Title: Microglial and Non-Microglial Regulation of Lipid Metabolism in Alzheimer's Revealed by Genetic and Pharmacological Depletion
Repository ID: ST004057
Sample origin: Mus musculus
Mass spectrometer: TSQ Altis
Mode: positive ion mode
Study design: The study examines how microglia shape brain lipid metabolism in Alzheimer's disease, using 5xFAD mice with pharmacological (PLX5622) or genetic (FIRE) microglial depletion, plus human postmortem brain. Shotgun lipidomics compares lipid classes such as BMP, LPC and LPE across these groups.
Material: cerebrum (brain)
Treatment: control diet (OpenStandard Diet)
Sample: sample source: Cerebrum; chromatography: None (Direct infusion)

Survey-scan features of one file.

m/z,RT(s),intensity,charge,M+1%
619.4,554,2.3e5,-,-
398.2,554,2.2e5,-,-
497.2,554,1.9e5,-,-
471.2,554,1.9e5,-,-
454.2,554,1.7e5,-,-
492.3,556,2.3e5,-,-
585.3,556,2.1e5,-,-
656.5,556,1.9e5,-,-
455.1,556,1.7e5,-,-
523.1,556,1.5e5,-,-
927.6,557,2.7e5,-,-
977.7,557,2.7e5,-,-
961.4,557,2.6e5,-,-
515.3,557,2.4e5,-,-
394.2,558,2.0e5,-,-
581.3,558,2.0e5,-,-
719.8,560,2.6e5,-,-
663.4,560,2.5e5,-,-
553.4,560,2.3e5,-,-
969.2,560,2.2e5,-,-
993.6,560,2.2e5,-,-
597.9,560,2.0e5,-,-
499.0,560,2.0e5,-,-
448.3,560,1.7e5,-,-
595.0,561,2.6e5,-,-
671.6,561,2.5e5,-,-
571.4,561,2.3e5,-,-
957.8,562,2.6e5,-,-
389.1,562,2.5e5,-,-
689.8,562,2.2e5,-,-
990.3,562,2.0e5,-,-
643.5,562,1.9e5,-,-
438.2,562,1.9e5,-,-
903.0,562,1.9e5,-,-
609.4,564,2.6e5,-,-
665.3,564,2.0e5,-,-
714.7,564,1.9e5,-,-
586.6,564,1.8e5,-,-
644.3,564,1.7e5,-,-
940.9,565,2.6e5,-,-
935.3,565,2.4e5,-,-
987.3,565,2.3e5,-,-
519.3,565,2.2e5,-,-
518.3,565,2.0e5,-,-
462.3,565,1.9e5,-,-
457.2,565,1.8e5,-,-
909.3,566,2.7e5,-,-
524.0,566,2.3e5,-,-
982.4,566,2.2e5,-,-
371.1,566,2.2e5,-,-
545.9,566,2.1e5,-,-
645.2,566,2.0e5,-,-
664.3,566,2.0e5,-,-
980.4,567,2.6e5,-,-
998.7,567,2.4e5,-,-
634.6,567,2.1e5,-,-
649.5,567,2.0e5,-,-
534.3,567,1.8e5,-,-
958.7,569,2.7e5,-,-
658.5,569,2.6e5,-,-
483.2,569,2.1e5,-,-
567.3,569,1.9e5,-,-
589.3,570,2.6e5,-,-
635.5,570,2.1e5,-,-
967.1,570,2.1e5,-,-
497.1,570,1.8e5,-,-
468.3,570,1.6e5,-,-
558.5,571,2.7e5,-,-
615.3,571,2.5e5,-,-
999.4,571,2.4e5,-,-
587.4,571,2.4e5,-,-
944.3,571,2.2e5,-,-
686.2,571,2.0e5,-,-
557.2,571,1.9e5,-,-
406.2,571,1.9e5,-,-
918.2,571,1.8e5,-,-
352.2,571,1.7e5,-,-
513.1,571,1.6e5,-,-
678.1,573,2.4e5,-,-
927.2,573,2.3e5,-,-
978.2,573,2.3e5,-,-
611.4,573,2.2e5,-,-
493.2,573,2.1e5,-,-
948.2,573,2.1e5,-,-
594.4,573,2.0e5,-,-
360.2,573,1.9e5,-,-
922.3,573,1.9e5,-,-
940.6,574,2.6e5,-,-
419.2,574,2.6e5,-,-
989.3,574,2.4e5,-,-
637.4,574,2.4e5,-,-
926.4,574,2.3e5,-,-
590.2,574,2.0e5,-,-
422.2,574,1.6e5,-,-
928.0,575,2.4e5,-,-
486.3,575,2.3e5,-,-
564.4,575,2.2e5,-,-
998.6,577,2.5e5,-,-
488.3,577,2.5e5,-,-
685.5,577,2.4e5,-,-
949.0,577,2.4e5,-,-
637.0,577,2.1e5,-,-
472.3,577,1.8e5,-,-
652.5,578,2.7e5,-,-
973.7,578,2.3e5,-,-
994.0,578,2.2e5,-,-
958.1,578,1.7e5,-,-
937.1,579,2.7e5,-,-
566.3,579,2.2e5,-,-
983.4,579,2.1e5,-,-
455.1,579,2.0e5,-,-
641.0,579,1.7e5,-,-
975.2,580,2.5e5,-,-
959.4,580,2.5e5,-,-
987.6,580,2.5e5,-,-
633.1,580,2.4e5,-,-
553.0,580,2.2e5,-,-
973.3,580,2.2e5,-,-
663.3,580,2.1e5,-,-
955.5,582,2.6e5,-,-
995.4,582,2.4e5,-,-
546.3,582,2.4e5,-,-
454.2,582,1.6e5,-,-
981.3,583,2.7e5,-,-
417.2,583,2.3e5,-,-
997.6,583,1.9e5,-,-
495.1,583,1.8e5,-,-
975.5,584,2.5e5,-,-
400.2,584,2.5e5,-,-
353.1,584,2.3e5,-,-
493.1,584,2.1e5,-,-
570.4,584,2.1e5,-,-
471.1,584,2.0e5,-,-
617.7,584,1.9e5,-,-
415.2,586,2.5e5,-,-
613.5,586,2.4e5,-,-
504.3,586,1.7e5,-,-
966.6,587,2.6e5,-,-
874.1,587,2.6e5,-,-
644.4,587,1.7e5,-,-
894.3,588,2.4e5,-,-
983.5,588,2.4e5,-,-
597.3,588,2.2e5,-,-
643.6,588,2.0e5,-,-
457.2,588,1.7e5,-,-
555.3,588,1.7e5,-,-
994.1,590,2.4e5,-,-
878.1,590,2.0e5,-,-
703.1,591,2.4e5,-,-
589.6,591,2.2e5,-,-
448.3,591,1.8e5,-,-
485.2,591,1.7e5,-,-
570.7,592,2.2e5,-,-
650.5,592,2.1e5,-,-
475.2,592,2.0e5,-,-
966.3,593,2.2e5,1,87
356.2,593,1.7e5,-,-
593.1,595,2.6e5,-,-
921.8,595,2.6e5,-,-
964.8,595,2.5e5,-,-
427.2,595,2.4e5,-,-
554.3,595,2.2e5,-,-
565.9,595,2.1e5,-,-
410.2,596,2.4e5,-,-
413.1,596,2.4e5,-,-
635.4,596,2.3e5,-,-
404.2,596,1.9e5,-,-
685.2,596,1.9e5,-,-
431.2,597,2.5e5,-,-
441.2,597,2.4e5,-,-
641.5,597,2.4e5,-,-
716.1,597,2.4e5,-,-
401.2,597,2.3e5,-,-
594.4,597,2.3e5,-,-
553.3,597,2.2e5,-,-
455.2,597,1.6e5,-,-
562.3,597,1.6e5,-,-
892.9,599,2.7e5,-,-
543.2,599,2.5e5,-,-
385.0,599,2.5e5,-,-
399.2,599,2.3e5,-,-
481.1,599,2.2e5,-,-
567.2,599,2.1e5,-,-
925.2,600,2.4e5,-,-
613.0,600,2.4e5,-,-
910.9,600,2.4e5,-,-
574.1,600,2.3e5,-,-
963.9,600,2.3e5,-,-
643.1,600,2.1e5,-,-
596.4,600,2.1e5,-,-
666.4,600,2.0e5,-,-
569.0,600,1.6e5,-,-
957.7,601,2.5e5,-,-
592.9,601,2.0e5,-,-
891.2,601,1.5e5,-,-
990.2,722,2.5e5,-,-
619.3,722,2.4e5,-,-
566.2,722,2.3e5,-,-
576.4,722,2.2e5,-,-
559.4,722,2.2e5,-,-
627.2,723,2.6e5,-,-
976.0,723,2.5e5,-,-
935.8,723,2.3e5,-,-
949.5,725,2.6e5,-,-
927.6,725,2.5e5,-,-
677.6,725,2.4e5,-,-
705.8,725,1.6e5,-,-
991.5,726,2.6e5,-,-
940.8,726,2.6e5,1,87
595.0,726,2.5e5,-,-
615.6,726,2.5e5,-,-
663.3,726,2.4e5,-,-
618.9,726,2.2e5,-,-
656.9,726,1.7e5,-,-
607.9,726,1.5e5,-,-
603.0,727,2.4e5,-,-
655.0,727,2.2e5,-,-
859.0,727,2.2e5,-,-
588.7,727,2.0e5,-,-
963.3,727,2.0e5,-,-
566.8,727,1.7e5,-,-
568.4,728,1.8e5,-,-
626.5,728,1.7e5,-,-
534.4,728,1.6e5,-,-
660.6,728,1.6e5,-,-
665.1,728,1.5e5,-,-
584.0,728,1.1e5,-,-
974.0,729,2.4e5,-,-
973.1,729,2.1e5,-,-
979.4,729,1.8e5,-,-
577.6,729,1.5e5,-,-
909.0,730,2.5e5,-,-
904.1,730,2.4e5,-,-
997.0,730,2.3e5,-,-
628.5,730,2.2e5,-,-
598.1,730,2.2e5,-,-
642.4,730,2.0e5,-,-
967.5,731,2.6e5,-,-
558.3,731,2.6e5,-,-
720.2,731,2.5e5,-,-
983.5,731,2.5e5,1,97
553.2,731,2.3e5,-,-
609.7,731,2.2e5,-,-
557.3,731,2.0e5,-,-
551.7,731,1.8e5,-,-
590.4,731,1.7e5,-,-
690.0,732,2.6e5,-,-
969.5,732,2.5e5,-,-
962.1,732,2.3e5,-,-
646.1,732,2.2e5,-,-
636.0,733,2.5e5,-,-
977.6,733,2.4e5,-,-
510.2,733,2.0e5,-,-
706.2,733,1.5e5,-,-
574.8,734,2.5e5,-,-
960.2,734,2.5e5,-,-
626.3,734,2.1e5,-,-
592.4,734,1.7e5,-,-
966.6,735,2.6e5,-,-
671.1,735,2.5e5,-,-
641.4,735,2.4e5,-,-
994.1,735,2.3e5,-,-
964.0,735,2.2e5,-,-
565.9,735,2.1e5,-,-
553.0,735,1.6e5,-,-
556.2,735,1.4e5,-,-
901.0,736,2.7e5,-,-
980.7,736,2.5e5,-,-
987.0,736,2.4e5,-,-
648.8,736,2.3e5,-,-
587.0,736,2.1e5,-,-
660.9,736,1.8e5,-,-
560.8,736,1.7e5,-,-
569.7,736,1.7e5,-,-
947.3,737,2.4e5,-,-
637.9,737,2.3e5,-,-
616.5,737,2.2e5,-,-
917.2,737,2.1e5,-,-
604.8,737,2.0e5,-,-
867.0,737,1.9e5,-,-
500.3,737,1.4e5,-,-
613.2,738,2.4e5,-,-
622.1,738,2.2e5,-,-
635.5,738,2.0e5,-,-
568.5,738,1.2e5,-,-
648.4,739,2.2e5,-,-
983.1,739,1.9e5,-,-
716.2,740,2.7e5,-,-
689.6,740,2.6e5,-,-
986.0,740,2.4e5,-,-
996.5,740,2.3e5,-,-
593.6,740,2.3e5,-,-
921.3,740,2.2e5,1,87
983.9,740,2.1e5,-,-
514.2,741,2.5e5,-,-
637.4,741,2.5e5,-,-
559.5,741,2.3e5,-,-
924.0,741,2.1e5,-,-
954.8,741,2.1e5,-,-
523.2,741,2.1e5,-,-
614.2,741,2.0e5,-,-
576.2,741,1.9e5,-,-
665.3,741,1.8e5,-,-
555.8,741,1.8e5,-,-
577.7,741,1.5e5,-,-
534.4,741,1.2e5,-,-
647.7,742,2.6e5,-,-
613.7,742,2.2e5,-,-
592.9,742,2.2e5,-,-
586.4,742,2.1e5,-,-
564.4,742,2.0e5,-,-
557.8,742,1.8e5,-,-
982.3,743,2.6e5,-,-
927.8,743,2.6e5,-,-
950.1,743,2.5e5,-,-
596.8,743,2.4e5,-,-
968.0,743,2.3e5,-,-
588.3,743,1.9e5,-,-
909.0,744,2.2e5,-,-
650.0,744,2.0e5,-,-
582.1,744,1.6e5,-,-
713.7,745,2.5e5,-,-
920.2,745,2.4e5,-,-
961.9,745,2.4e5,-,-
554.0,745,2.0e5,-,-
610.7,745,2.0e5,-,-
513.3,745,1.7e5,-,-
540.2,745,1.6e5,-,-
561.6,745,1.4e5,-,-
900.9,746,2.7e5,-,-
957.1,746,2.5e5,-,-
995.0,746,2.3e5,1,95
636.6,746,2.2e5,-,-
960.9,746,2.1e5,-,-
584.4,746,1.9e5,-,-
664.2,746,1.8e5,-,-
957.9,747,2.5e5,-,-
591.5,747,2.3e5,-,-
919.9,747,2.1e5,-,-
597.4,747,2.1e5,-,-
618.1,747,1.8e5,-,-
659.4,748,2.6e5,-,-
881.3,748,2.6e5,-,-
977.2,748,2.0e5,-,-
684.3,748,1.9e5,-,-
570.0,748,1.7e5,-,-
602.7,748,1.2e5,-,-
655.2,749,2.5e5,-,-
609.2,749,2.5e5,-,-
994.6,749,2.5e5,-,-
573.9,749,1.9e5,-,-
678.7,749,1.8e5,-,-
600.7,749,1.5e5,-,-
665.0,749,1.4e5,-,-
652.9,750,2.3e5,-,-
541.4,750,2.2e5,-,-
612.3,750,1.4e5,-,-
567.3,751,1.9e5,-,-
545.7,751,1.8e5,-,-
626.0,751,1.8e5,-,-
989.2,751,1.5e5,-,-
522.8,751,1.2e5,-,-
992.0,752,2.3e5,-,-
715.9,752,2.1e5,-,-
983.5,753,2.5e5,-,-
604.7,753,2.3e5,-,-
994.2,753,2.2e5,-,-
641.7,753,2.0e5,-,-
608.4,753,1.8e5,-,-
996.3,754,2.4e5,-,-
975.0,754,2.1e5,-,-
610.2,754,2.1e5,-,-
989.6,755,2.6e5,-,-
568.0,755,1.3e5,-,-
968.2,756,2.7e5,-,-
637.1,756,2.3e5,-,-
512.2,756,1.3e5,-,-
983.8,757,2.6e5,-,-
667.1,757,2.6e5,-,-
959.1,757,2.5e5,-,-
880.1,757,2.5e5,-,-
542.4,757,2.4e5,-,-
993.1,757,2.4e5,-,-
667.8,757,2.0e5,-,-
664.0,757,1.5e5,-,-
958.6,758,2.7e5,-,-
706.0,758,1.3e5,-,-
589.2,759,2.4e5,-,-
621.7,759,2.1e5,-,-
998.9,759,2.1e5,-,-
593.5,760,2.4e5,-,-
684.8,760,2.4e5,-,-
921.3,760,2.2e5,-,-
570.8,760,2.0e5,-,-
969.6,760,1.5e5,-,-
998.2,761,2.0e5,-,-
938.1,761,2.0e5,-,-
706.8,761,2.0e5,-,-
506.2,761,1.9e5,-,-
643.0,761,1.9e5,-,-
